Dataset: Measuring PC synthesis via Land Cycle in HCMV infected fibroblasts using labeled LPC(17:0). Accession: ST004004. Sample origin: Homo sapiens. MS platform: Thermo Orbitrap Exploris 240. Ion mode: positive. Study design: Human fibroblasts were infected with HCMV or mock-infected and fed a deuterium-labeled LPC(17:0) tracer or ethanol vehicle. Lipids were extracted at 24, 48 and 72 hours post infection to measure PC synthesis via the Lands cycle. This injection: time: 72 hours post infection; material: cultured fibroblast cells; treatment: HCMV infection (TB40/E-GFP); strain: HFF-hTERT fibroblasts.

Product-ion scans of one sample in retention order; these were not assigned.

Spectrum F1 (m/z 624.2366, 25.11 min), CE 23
122.057, 80
213.887, 100
303.675, 97
417.447, 96
523.201, 87

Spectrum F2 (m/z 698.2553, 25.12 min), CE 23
82.038, 46
221.084, 82
239.095, 84
241.076, 42
271.317, 42
295.102, 100
369.121, 84
422.100, 40
535.964, 45
576.377, 41

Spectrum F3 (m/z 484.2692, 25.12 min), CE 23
67.898, 43
442.258, 47
476.262, 51
484.276, 100

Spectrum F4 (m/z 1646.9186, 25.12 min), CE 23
219.172, 78
306.987, 79
439.062, 97
451.639, 87
546.344, 75
697.397, 83
967.153, 100
988.025, 82
1019.178, 81

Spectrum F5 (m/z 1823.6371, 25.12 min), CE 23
229.888, 86
321.139, 96
386.286, 100
793.771, 98

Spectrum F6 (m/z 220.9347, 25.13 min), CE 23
49.997, 18
52.962, 17
65.912, 18
90.977, 100
127.067, 19
134.991, 17
137.102, 20
160.890, 16

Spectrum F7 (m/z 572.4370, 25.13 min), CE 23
85.923, 88
92.062, 98
93.983, 99
259.134, 87
405.260, 100
443.944, 88
512.561, 87

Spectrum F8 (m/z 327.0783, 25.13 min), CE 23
83.022, 27
107.886, 25
113.944, 27
141.991, 25
327.079, 100

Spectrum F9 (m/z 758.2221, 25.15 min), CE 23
149.045, 8
167.055, 9
221.085, 14
225.042, 5
239.095, 16
278.136, 5
281.051, 35
295.104, 8
299.061, 100
341.018, 6
344.851, 4
346.829, 5
355.070, 49
359.028, 33
415.036, 33
429.089, 57
503.108, 44
758.218, 5

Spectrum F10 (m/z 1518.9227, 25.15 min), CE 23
150.044, 84
190.009, 98
198.379, 74
224.888, 75
249.977, 76
259.736, 73
453.120, 97
499.023, 90
760.578, 96
1190.590, 100

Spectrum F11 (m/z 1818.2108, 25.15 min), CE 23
478.312, 87
680.371, 83
1427.737, 100

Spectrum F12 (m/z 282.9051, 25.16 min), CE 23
102.043, 80
111.146, 100
133.986, 89

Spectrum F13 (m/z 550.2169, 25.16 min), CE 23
64.966, 96
71.998, 100
94.033, 85
181.960, 83
329.710, 98

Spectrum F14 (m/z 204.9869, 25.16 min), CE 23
49.001, 18
49.033, 15
74.084, 16
88.978, 19
110.887, 15
128.924, 15
204.987, 100

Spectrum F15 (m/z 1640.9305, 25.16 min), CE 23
156.654, 96
166.930, 90
180.851, 87
290.342, 100
313.644, 95
325.097, 86
861.382, 90
928.142, 100

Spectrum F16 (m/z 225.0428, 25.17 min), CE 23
82.021, 38
109.855, 35
133.057, 40
134.083, 40
145.114, 44
178.787, 39
225.043, 100

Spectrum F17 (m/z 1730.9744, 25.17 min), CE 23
160.117, 89
164.940, 85
222.058, 84
288.514, 89
486.780, 96
722.084, 100
1530.888, 98

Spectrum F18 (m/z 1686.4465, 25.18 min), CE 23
215.278, 64
249.937, 83
285.554, 73
325.158, 100
394.632, 97
718.268, 86
847.942, 79
873.402, 81
1058.612, 74

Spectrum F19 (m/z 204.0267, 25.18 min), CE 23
88.978, 23
116.092, 13
140.104, 13
204.027, 100

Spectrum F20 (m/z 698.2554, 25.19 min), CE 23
96.728, 84
98.215, 84
150.024, 84
237.668, 93
238.353, 93
286.771, 90
642.637, 100

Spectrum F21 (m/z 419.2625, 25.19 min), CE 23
80.044, 92
203.070, 94
276.989, 89
289.093, 100
312.064, 96
329.810, 97
342.730, 87
371.914, 93

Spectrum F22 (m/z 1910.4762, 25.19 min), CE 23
177.110, 65
320.777, 72
425.156, 66
476.484, 67
549.943, 65
584.526, 100
1374.905, 68
1630.502, 91
1668.341, 72

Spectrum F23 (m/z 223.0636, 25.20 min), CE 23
54.998, 16
66.029, 16
73.014, 16
84.948, 14
109.091, 14
172.827, 16
207.158, 19
223.063, 100

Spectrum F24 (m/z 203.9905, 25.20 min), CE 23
50.969, 15
77.015, 16
116.110, 16
160.946, 17
203.991, 100

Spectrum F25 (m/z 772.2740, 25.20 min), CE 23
166.905, 83
302.895, 94
315.127, 95
325.180, 100
344.240, 94
349.096, 76
354.156, 97
541.484, 85
662.275, 86

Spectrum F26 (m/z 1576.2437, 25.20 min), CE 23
153.568, 82
178.267, 95
194.010, 89
288.436, 100
291.136, 90
373.217, 95
473.407, 84
541.417, 88
676.964, 92
1110.839, 93

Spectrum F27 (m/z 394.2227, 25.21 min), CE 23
55.949, 100
155.906, 85
294.342, 87

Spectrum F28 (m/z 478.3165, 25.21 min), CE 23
54.012, 84
58.988, 90
84.993, 100
270.937, 99
434.296, 98
456.029, 90
459.036, 94

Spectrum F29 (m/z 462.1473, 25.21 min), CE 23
91.943, 63
202.066, 100
251.170, 66
345.952, 70
352.804, 62
414.705, 55

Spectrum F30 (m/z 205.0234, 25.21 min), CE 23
70.040, 10
88.978, 19
98.043, 12
156.171, 11
175.066, 13
205.023, 100

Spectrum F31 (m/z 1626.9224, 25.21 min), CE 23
243.222, 95
245.202, 86
1417.878, 100

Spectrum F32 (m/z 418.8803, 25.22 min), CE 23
102.081, 100
117.158, 95
203.243, 100
239.925, 99
313.868, 100
388.134, 100

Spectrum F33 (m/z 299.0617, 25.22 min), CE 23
111.045, 46
225.127, 46
284.161, 50
299.062, 100

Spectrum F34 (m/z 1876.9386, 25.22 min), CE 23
242.677, 86
495.996, 90
907.454, 96
1232.326, 100

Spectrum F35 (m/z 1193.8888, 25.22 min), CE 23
136.055, 74
223.798, 78
332.884, 71
421.778, 89
575.586, 100
735.121, 85
830.977, 88
857.861, 87

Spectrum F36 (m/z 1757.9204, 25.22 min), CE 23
150.993, 72
166.818, 90
184.136, 83
316.525, 76
365.214, 82
429.055, 73
471.558, 98
748.317, 100
800.763, 76
1115.803, 98
1229.348, 88

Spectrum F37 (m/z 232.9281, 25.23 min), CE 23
77.043, 92
84.098, 100
87.083, 96
154.862, 100

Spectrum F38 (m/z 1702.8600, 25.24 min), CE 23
174.750, 87
176.429, 80
220.023, 98
248.572, 78
252.901, 85
278.369, 73
372.124, 79
476.940, 87
493.841, 87
1055.709, 100

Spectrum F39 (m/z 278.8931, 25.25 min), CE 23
88.978, 100
272.801, 76

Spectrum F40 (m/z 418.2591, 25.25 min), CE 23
53.902, 91
89.899, 83
102.086, 94
289.997, 100

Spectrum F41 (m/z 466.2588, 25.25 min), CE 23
53.655, 84
57.178, 78
71.391, 74
81.448, 78
88.327, 90
103.942, 83
127.320, 84
138.398, 81
138.753, 77
151.468, 100
175.634, 86
393.902, 98
443.355, 86

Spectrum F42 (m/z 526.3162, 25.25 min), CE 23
56.028, 95
56.926, 85
166.101, 93
457.784, 100
523.605, 90

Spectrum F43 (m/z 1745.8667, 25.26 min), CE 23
177.802, 89
202.067, 86
213.705, 100
257.340, 85
323.324, 93
418.658, 82
588.625, 89
702.768, 88
890.550, 96

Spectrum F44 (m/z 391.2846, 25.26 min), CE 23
51.955, 90
58.938, 100
60.944, 82
60.998, 90
84.028, 81
161.889, 82
174.007, 72
327.069, 88

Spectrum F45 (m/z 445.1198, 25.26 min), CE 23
82.898, 59
202.066, 100
205.200, 58
335.810, 67

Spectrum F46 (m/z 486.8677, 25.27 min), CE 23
52.259, 83
61.622, 76
63.098, 75
72.418, 100
86.502, 80
89.741, 82
93.416, 77
97.927, 76
106.843, 71
110.905, 74
169.399, 78
266.476, 71
309.662, 79

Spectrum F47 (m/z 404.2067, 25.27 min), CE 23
71.935, 95
79.939, 91
256.895, 91
327.401, 100
331.003, 85

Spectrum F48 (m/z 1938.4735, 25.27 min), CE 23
203.330, 72
231.533, 73
455.387, 73
539.105, 95
570.457, 80
570.892, 76
640.031, 81
742.607, 83
1764.273, 100

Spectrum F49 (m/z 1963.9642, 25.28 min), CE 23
239.863, 98
291.878, 92
332.604, 90
334.971, 100
549.269, 100
684.232, 87
720.633, 98
1177.576, 97

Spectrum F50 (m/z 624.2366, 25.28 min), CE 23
106.865, 76
110.122, 93
139.966, 90
167.103, 99
178.931, 100
201.838, 90
222.098, 85
540.653, 91
577.771, 92

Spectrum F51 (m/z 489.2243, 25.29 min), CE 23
197.137, 6
402.489, 6
418.996, 7
489.225, 100
